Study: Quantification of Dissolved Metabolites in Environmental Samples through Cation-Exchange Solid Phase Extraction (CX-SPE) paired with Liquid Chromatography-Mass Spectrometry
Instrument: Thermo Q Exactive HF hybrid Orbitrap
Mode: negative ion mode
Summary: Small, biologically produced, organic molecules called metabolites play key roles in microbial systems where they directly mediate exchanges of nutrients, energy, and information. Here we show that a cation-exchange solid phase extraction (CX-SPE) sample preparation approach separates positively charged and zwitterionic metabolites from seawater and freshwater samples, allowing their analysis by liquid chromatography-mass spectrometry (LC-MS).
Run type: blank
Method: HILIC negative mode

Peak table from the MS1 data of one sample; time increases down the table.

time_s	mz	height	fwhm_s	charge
843	137.046	5.7e4	9	-
843	79.029	5.7e4	10	-
843	76.987	4.7e4	12	-
843	115.014	4.6e4	16	-
843	122.071	4.4e4	35	-
844	66.009	2.5e5	6	-
844	90.009	2.1e5	9	-
844	108.019	2.0e5	7	-
844	65.997	1.6e5	7	-
844	110.043	9.8e4	8	-
844	69.008	9.6e4	6	-
844	164.046	8.5e4	18	-
844	165.078	7.4e4	7	-
844	94.004	7.3e4	6	-
844	135.067	7.2e4	5	-
844	138.030	6.2e4	31	-
844	76.003	5.8e4	6	-
844	61.027	5.4e4	19	-
844	179.057	4.9e4	19	-
844	100.003	4.5e4	27	-
845	180.926	6.9e4	20	-
845	116.034	5.2e4	45	-
845	148.062	5.0e4	30	-
846	138.978	1.8e5	12	-
846	180.996	9.8e4	23	-
846	141.001	9.4e4	54	-
846	201.990	7.9e4	14	-
848	114.935	1.0e5	25	-
848	61.036	5.2e4	11	-
852	243.100	6.0e4	17	-
853	96.969	2.1e5	96	-
855	339.905	4.6e4	56	-
856	114.935	9.5e4	11	-
857	177.981	9.1e4	19	-
858	126.934	5.0e4	47	-
860	264.900	5.3e4	28	-
863	180.981	1.1e5	18	-
863	434.898	7.8e4	22	-
864	474.891	4.2e4	6	-
865	122.035	3.4e5	16	-
865	120.019	8.7e4	9	-
865	210.008	6.0e4	15	-
865	189.041	5.3e4	20	-
865	227.640	4.8e4	5	-
866	328.933	2.7e5	20	-
866	368.926	1.2e5	22	-
866	61.003	1.0e5	10	-
866	114.935	9.7e4	7	-
866	278.935	4.3e4	15	-
867	452.930	2.7e5	13	-
867	118.998	2.3e5	23	-
867	100.991	1.2e5	15	-
867	285.965	1.2e5	19	-
867	200.253	6.1e4	14	-
867	376.949	5.9e4	13	-
867	692.902	5.8e4	11	-
867	224.964	4.3e4	17	-
868	168.981	2.7e5	11	-
868	302.373	8.5e4	14	-
868	227.644	6.5e4	15	-
868	172.987	5.7e4	11	-
869	61.017	2.1e5	8	-
869	468.927	1.7e5	14	1
869	200.934	8.4e4	16	-
869	670.921	6.0e4	6	-
869	258.946	4.8e4	20	-
869	156.988	4.8e4	14	-
869	556.904	4.3e4	11	-
870	461.034	2.3e5	8	1
870	156.996	1.9e5	18	-
870	446.945	1.5e5	12	-
870	61.036	8.8e4	12	-
870	61.010	5.2e4	28	-
870	101.488	5.0e4	16	-
870	434.057	5.0e4	10	-
870	454.927	4.6e4	10	-
870	238.942	4.3e4	14	-
871	63.961	9.2e4	15	-
871	365.944	7.1e4	10	-
871	302.362	6.9e4	14	-
871	721.082	5.8e4	8	-
871	137.024	5.7e4	11	-
871	478.927	4.6e4	6	-
872	93.034	3.6e5	18	-
872	158.975	2.5e5	13	-
872	116.928	1.7e5	34	-
872	345.948	8.1e4	9	-
872	453.930	6.1e4	11	-
872	61.009	5.8e4	17	-
872	197.971	4.3e4	14	-
873	136.942	1.1e5	10	-
873	114.935	1.1e5	12	-
873	402.981	9.0e4	10	-
873	508.920	6.9e4	13	-
873	201.723	6.8e4	13	-
873	412.075	5.7e4	15	-
874	320.936	1.1e5	13	-
874	203.056	7.9e4	15	-
874	139.937	4.2e4	22	-
875	61.004	7.8e4	24	-
